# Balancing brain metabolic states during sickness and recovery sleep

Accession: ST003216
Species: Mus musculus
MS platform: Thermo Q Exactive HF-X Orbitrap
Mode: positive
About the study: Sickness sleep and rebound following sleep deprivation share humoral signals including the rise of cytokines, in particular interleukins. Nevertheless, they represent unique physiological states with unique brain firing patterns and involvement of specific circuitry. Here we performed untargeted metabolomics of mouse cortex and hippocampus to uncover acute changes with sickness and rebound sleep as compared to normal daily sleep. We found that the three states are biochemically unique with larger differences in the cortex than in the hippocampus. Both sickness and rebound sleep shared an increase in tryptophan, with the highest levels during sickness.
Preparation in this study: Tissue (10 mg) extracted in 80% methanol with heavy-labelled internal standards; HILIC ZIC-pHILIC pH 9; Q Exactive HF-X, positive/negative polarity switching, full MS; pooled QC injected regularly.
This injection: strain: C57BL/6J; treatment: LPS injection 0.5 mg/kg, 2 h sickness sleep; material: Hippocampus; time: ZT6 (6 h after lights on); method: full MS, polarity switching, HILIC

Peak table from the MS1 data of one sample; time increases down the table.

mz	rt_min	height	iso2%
707.5406	1.55	1.2e6	-
781.5566	1.55	1.1e6	-
299.1485	1.55	1.0e6	-
141.8953	1.55	9.8e5	-
139.1118	1.55	9.7e5	-
97.0648	1.55	9.5e5	-
314.2685	1.55	9.4e5	-
93.0696	1.55	7.2e5	-
85.1263	1.55	6.0e5	-
331.2839	1.57	4.6e6	-
484.2303	1.57	4.5e6	-
316.2117	1.57	3.2e6	-
348.3104	1.57	2.9e6	-
285.2881	1.57	2.5e6	-
194.1121	1.57	2.3e6	-
312.2529	1.57	1.8e6	-
280.2637	1.57	1.8e6	-
242.2114	1.57	1.7e6	-
511.5192	1.57	1.6e6	-
276.2322	1.57	1.3e6	-
404.2064	1.57	1.1e6	-
214.2164	1.57	1.1e6	-
212.2008	1.57	9.3e5	-
121.1011	1.57	7.8e5	-
650.4381	1.57	7.6e5	-
614.5710	1.57	7.0e5	-
344.2216	1.57	6.9e5	-
306.2064	1.57	4.3e5	-
243.1828	1.59	5.4e6	-
268.1905	1.59	5.3e6	-
244.1907	1.59	4.0e6	-
441.2075	1.59	3.1e6	-
118.0650	1.59	2.5e6	-
415.1414	1.59	2.4e6	-
415.2767	1.59	1.5e6	-
104.0620	1.59	1.4e6	-
198.1852	1.59	1.4e6	-
847.4448	1.59	8.6e5	-
211.1691	1.59	8.5e5	-
327.3278	1.59	7.3e5	-
193.1224	1.59	7.0e5	-
181.1587	1.59	6.7e5	-
133.1011	1.59	6.7e5	-
200.2008	1.61	3.9e6	-
258.2701	1.61	1.9e6	-
284.3153	1.61	1.5e6	-
703.5742	1.61	1.4e6	-
622.4075	1.61	1.2e6	-
344.3268	1.61	1.1e6	-
260.1856	1.61	1.1e6	-
123.0804	1.61	1.0e6	-
566.5695	1.61	9.4e5	-
227.1834	1.61	8.2e5	-
159.0652	1.61	7.3e5	-
432.1678	1.61	7.1e5	-
172.1695	1.61	6.6e5	-
790.5368	1.61	6.1e5	-
502.2921	1.63	3.6e6	-
214.1801	1.63	2.7e6	-
594.3760	1.63	1.1e6	-
530.3239	1.63	1.0e6	-
453.3241	1.63	8.4e5	-
466.3289	1.63	7.9e5	-
440.2112	1.63	7.3e5	-
151.1117	1.63	6.7e5	-
137.0961	1.63	4.4e5	-
188.1645	1.65	3.5e6	-
230.2113	1.65	3.1e6	-
464.3134	1.65	2.1e6	-
200.1645	1.65	1.5e6	-
212.1643	1.65	1.1e6	-
216.0689	1.65	9.9e5	-
292.1751	1.65	9.7e5	-
83.0491	1.65	7.9e5	-
109.0648	1.65	5.2e5	-
751.5462	1.65	4.8e5	-
480.3081	1.67	3.3e6	-
482.3237	1.67	2.2e6	-
302.3241	1.67	1.4e6	-
608.3913	1.67	9.8e5	-
580.3603	1.67	9.7e5	-
438.2975	1.67	9.7e5	-
284.2725	1.67	7.8e5	-
285.2789	1.67	6.9e5	-
230.1749	1.67	5.7e5	-
137.1324	1.67	5.1e5	-
432.2797	1.69	1.3e6	-
274.2008	1.69	1.1e6	-
169.0858	1.69	7.8e5	-
183.1015	1.69	6.0e5	-
402.3376	1.69	4.2e5	-
285.3371	1.70	8.8e5	-
241.1544	1.70	4.9e5	-
359.2172	1.72	4.4e6	-
568.3392	1.72	2.8e6	-
388.2538	1.72	1.7e6	-
448.3416	1.72	1.2e6	-
428.3730	1.72	1.2e6	-
260.2219	1.72	1.0e6	-
232.1906	1.72	9.2e5	-
476.3059	1.72	9.1e5	-
347.2211	1.72	6.7e5	-
75.5476	1.72	5.1e5	-
172.1331	1.74	4.5e6	-
220.1096	1.74	3.1e6	-
344.2275	1.74	2.0e6	-
122.0964	1.74	1.7e6	-
360.0602	1.74	1.1e6	-
186.1488	1.74	1.1e6	-
424.3415	1.74	1.0e6	-
546.3550	1.74	8.3e5	-
517.4288	1.74	8.1e5	-
127.1117	1.74	7.9e5	-
327.2009	1.74	7.8e5	-
130.5871	1.74	4.2e5	-
184.0733	1.76	2.9e6	-
256.1307	1.76	2.9e6	-
550.3862	1.76	1.7e6	-
230.2478	1.76	1.2e6	-
268.2631	1.76	9.1e5	-
130.5884	1.76	4.1e5	-
398.3261	1.78	4.0e6	-
206.1750	1.78	3.2e6	-
520.3397	1.78	2.7e6	-
300.2015	1.78	2.3e6	-
346.2221	1.78	2.1e6	-
283.1753	1.78	1.7e6	-
371.3265	1.78	1.5e6	-
124.0831	1.78	1.4e6	-
155.1066	1.78	1.1e6	-
510.3551	1.78	1.0e6	-
198.1488	1.78	8.7e5	-
272.2581	1.78	8.5e5	-
141.0910	1.78	7.9e5	-
111.1168	1.78	6.6e5	-
292.2116	1.78	6.6e5	-
108.0807	1.78	6.4e5	-
158.0964	1.78	5.5e5	-
410.2379	1.78	5.1e5	-
165.0311	1.78	5.0e5	-
370.2948	1.80	2.9e6	-
494.3237	1.80	2.7e6	-
185.1284	1.80	1.7e6	-
116.1070	1.80	1.4e6	-
238.1200	1.80	1.2e6	-
158.1175	1.80	8.3e5	-
253.1546	1.80	8.2e5	-
518.3217	1.80	6.7e5	-
144.0808	1.80	5.6e5	-
313.1755	1.80	5.5e5	-
156.1383	1.82	4.7e6	-
239.1487	1.82	4.6e6	-
343.2951	1.82	3.9e6	-
344.2790	1.82	3.3e6	-
170.1175	1.82	2.2e6	-
172.0968	1.82	2.2e6	-
240.2321	1.82	2.1e6	-
188.1281	1.82	2.0e6	-
166.0974	1.82	1.9e6	-
187.0964	1.82	1.7e6	-
202.1072	1.82	1.4e6	-
228.1229	1.82	1.3e6	-
147.0651	1.82	1.3e6	-
98.0964	1.82	1.3e6	-
186.1125	1.82	1.2e6	-
176.1280	1.82	1.1e6	-
160.0968	1.82	9.7e5	-
193.1568	1.82	9.5e5	-
165.1135	1.82	9.0e5	-
227.1276	1.82	8.5e5	-
144.1019	1.82	8.2e5	-
188.0917	1.82	6.7e5	-
167.1066	1.82	5.7e5	-
130.0650	1.82	5.4e5	-
204.1230	1.82	5.2e5	-
155.0701	1.82	4.9e5	-
177.0909	1.82	4.9e5	-
473.2639	1.82	4.1e5	-
113.0596	1.82	3.9e5	-
248.2217	1.83	2.3e6	-
204.0532	1.83	1.9e6	-
232.1542	1.83	1.3e6	-
141.0657	1.83	7.4e5	-
106.0862	1.83	6.4e5	-
219.0863	1.83	4.4e5	-
239.1058	1.85	1.9e6	-
369.3511	1.85	1.3e6	-
212.1193	1.85	1.1e6	-
116.0705	1.85	9.7e5	-
244.1178	1.85	5.4e5	-
134.0447	1.85	3.7e5	-
210.1335	1.87	4.4e6	-
263.0811	1.87	9.4e5	-
213.0920	1.87	5.4e5	-
225.1313	1.87	5.2e5	-
537.1649	1.87	5.0e5	-
446.1193	1.87	3.8e5	-
153.1273	1.87	2.9e5	-
361.3214	1.87	2.8e5	-
176.9712	1.89	3.2e6	-
125.0362	1.89	1.5e6	-
213.0946	1.89	1.0e6	-
285.2936	1.89	9.8e5	-
387.3576	1.89	7.5e5	-
462.3783	1.89	6.3e5	-
147.0803	1.89	4.6e5	-
343.3109	1.89	4.0e5	-
198.9531	1.89	3.8e5	-
161.0960	1.89	3.2e5	-
130.0498	1.91	1.8e6	-
130.0862	1.91	1.3e6	-
101.0709	1.91	1.1e6	-
220.1821	1.91	2.8e5	-
86.0600	1.93	2.0e6	-
212.1022	1.93	9.6e5	-
212.1039	1.93	5.4e5	-
308.0908	1.93	3.9e5	-
212.1063	1.93	3.0e5	-
315.1580	1.95	1.1e6	-
148.0967	1.95	5.4e5	-
171.1378	1.95	4.9e5	-
280.1622	1.95	4.2e5	-
90.0913	1.95	3.4e5	-
183.0302	1.95	2.9e5	-
285.3083	1.95	2.9e5	-
234.0769	1.97	3.3e6	-
224.1279	1.97	2.8e6	-
122.0811	1.97	1.8e6	-
105.0739	1.97	1.4e6	-
250.0507	1.97	1.2e6	-
212.0998	1.97	1.1e6	-
212.0707	1.97	9.7e5	-
212.1205	1.97	9.0e5	-
125.1073	1.97	3.9e5	-
184.1695	1.98	1.7e6	-
215.0941	1.98	4.1e5	-
211.1368	1.98	4.0e5	-
120.0654	2.00	3.5e5	-
284.3342	2.02	1.1e6	-
285.2937	2.02	1.0e6	-
382.3002	2.04	6.0e5	-
284.3038	2.08	1.3e6	-
284.2544	2.08	9.8e5	-
445.1643	2.08	4.0e5	-
353.2658	2.08	3.6e5	-
284.3362	2.10	4.8e5	-
429.0882	2.10	3.6e5	-
765.5250	2.10	2.7e5	-
480.3157	2.10	2.6e5	-
212.1213	2.11	3.6e5	-
397.2711	2.11	3.3e5	-
284.3311	2.15	7.7e5	-
144.9821	2.17	5.4e6	44
284.3079	2.17	3.0e5	-
233.9146	2.19	3.8e5	-
235.9128	2.19	3.1e5	-
902.8159	2.19	3.0e5	-
251.0465	2.19	2.8e5	-
98.0712	2.23	9.2e5	-
112.0868	2.23	4.9e5	-
123.0660	2.23	3.0e5	-
119.0895	2.23	2.8e5	-
124.0869	2.28	2.8e6	-
210.1486	2.32	2.8e5	-
222.0525	2.34	4.5e6	-
664.4562	2.36	2.8e5	-
85.0760	2.39	8.6e5	-
284.3329	2.39	3.8e5	-
284.3037	2.41	5.6e5	-
572.4877	2.53	3.5e5	-
517.4286	2.54	8.1e5	-
489.3973	2.54	4.0e5	-
356.2870	2.56	3.6e5	-
111.0797	2.56	3.2e5	-
159.0651	2.60	4.4e5	-
149.1172	2.62	3.8e5	-
195.1226	2.66	8.3e5	-
545.4599	2.66	5.2e5	-
114.1024	2.66	3.3e5	-
135.1015	2.67	3.3e6	-
115.0946	2.69	7.0e5	-
276.1954	2.69	5.0e5	-
99.0552	2.71	3.0e6	-
544.4564	2.71	1.5e6	-
151.0978	2.73	4.8e6	-
122.0712	2.73	4.1e6	-
137.0821	2.73	3.0e6	-
136.0869	2.73	2.8e6	-
163.0977	2.73	2.6e6	-
149.0821	2.73	2.1e6	-
178.1086	2.73	1.7e6	-
176.0930	2.73	1.5e6	-
190.1086	2.73	1.5e6	-
125.0821	2.73	1.5e6	-
192.1242	2.73	1.1e6	-
161.0820	2.73	1.0e6	-
123.0662	2.73	9.9e5	-
188.0930	2.73	9.8e5	-
175.0977	2.73	9.7e5	-
128.0817	2.73	9.4e5	-
127.0864	2.73	9.3e5	-
148.0868	2.73	9.2e5	-
154.0974	2.73	8.5e5	-
134.0712	2.73	6.5e5	-
135.0664	2.73	5.9e5	-
229.1193	2.73	5.6e5	-
108.0555	2.73	5.4e5	-
208.1078	2.73	5.0e5	-
215.1038	2.73	4.7e5	-
193.1083	2.73	4.5e5	-
189.1133	2.73	4.2e5	-
233.1507	2.73	3.8e5	-
119.0603	2.73	3.6e5	-
191.0926	2.73	3.4e5	-
191.1290	2.73	3.1e5	-
183.1240	2.73	3.1e5	-
162.0773	2.73	3.1e5	-
216.1242	2.73	3.0e5	-
488.3939	2.75	1.3e6	-
230.1398	2.75	7.1e5	-
104.1069	2.75	6.0e5	-
214.1084	2.75	3.6e5	-
172.0715	2.75	3.5e5	-
243.1349	2.75	3.2e5	-
153.0770	2.75	3.2e5	-
116.0817	2.75	2.9e5	-
168.1129	2.75	2.8e5	-
327.2524	2.77	1.3e6	-
313.1753	2.77	5.3e5	-
241.1544	2.77	4.5e5	-
383.3149	2.77	4.1e5	-
180.1593	2.77	3.2e5	-
516.4252	2.79	2.5e6	-
365.2064	2.79	2.9e5	-
124.0893	2.82	4.2e5	-
101.0709	2.84	4.3e6	-
153.1134	2.84	4.1e6	-
113.0708	2.84	3.6e6	-
132.1018	2.84	3.3e6	-
111.0916	2.84	3.3e6	-
87.0916	2.84	3.3e6	-
81.0447	2.84	3.2e6	-
165.1134	2.84	3.1e6	-
138.1025	2.84	3.0e6	-
84.0556	2.84	3.0e6	-
166.0974	2.84	2.7e6	-
73.0759	2.84	2.6e6	-
99.0916	2.84	1.8e6	-
139.0977	2.84	1.6e6	-
136.0215	2.84	1.5e6	-
95.0603	2.84	1.4e6	-
103.0865	2.84	1.4e6	-
109.0760	2.84	1.4e6	-
526.2920	2.84	1.2e6	-
115.0865	2.84	1.2e6	-
207.1239	2.84	1.2e6	-
142.0974	2.84	1.1e6	-
150.1025	2.84	1.0e6	-
167.1290	2.84	9.9e5	-
140.1182	2.84	9.9e5	-
177.1134	2.84	9.4e5	-
87.0552	2.84	9.1e5	-
179.1290	2.84	7.7e5	-
194.1398	2.84	7.5e5	-
94.0651	2.84	7.2e5	-
152.1181	2.84	7.1e5	-
180.1243	2.84	6.3e5	-
100.0868	2.84	5.5e5	-
155.1290	2.84	5.4e5	-
156.1243	2.84	5.3e5	-
72.0807	2.84	4.6e5	-
121.0760	2.84	4.5e5	-
82.0651	2.84	4.5e5	-
156.1131	2.84	4.3e5	-
129.1021	2.84	4.2e5	-
125.1072	2.84	4.0e5	-
164.1181	2.84	3.9e5	-
169.1446	2.84	3.9e5	-
156.0767	2.84	3.9e5	-
137.1073	2.84	3.7e5	-
181.1446	2.84	3.7e5	-
141.0770	2.84	3.1e5	-
160.0868	2.84	2.9e5	-
100.0505	2.84	2.9e5	-
131.0814	2.84	2.7e5	-
162.1024	2.84	2.6e5	-
502.2918	2.86	9.7e5	-
70.0651	2.86	9.4e5	-
181.1082	2.86	8.7e5	-
152.0818	2.86	8.0e5	-
86.0793	2.86	7.8e5	-
113.1072	2.86	6.5e5	-
111.0552	2.86	5.8e5	-
124.0845	2.86	5.1e5	-
86.0837	2.86	4.7e5	-
69.0447	2.86	4.0e5	-
99.0790	2.86	3.9e5	-
426.3569	2.88	6.1e5	-
150.0662	2.88	4.4e5	-
190.0972	2.88	4.4e5	-
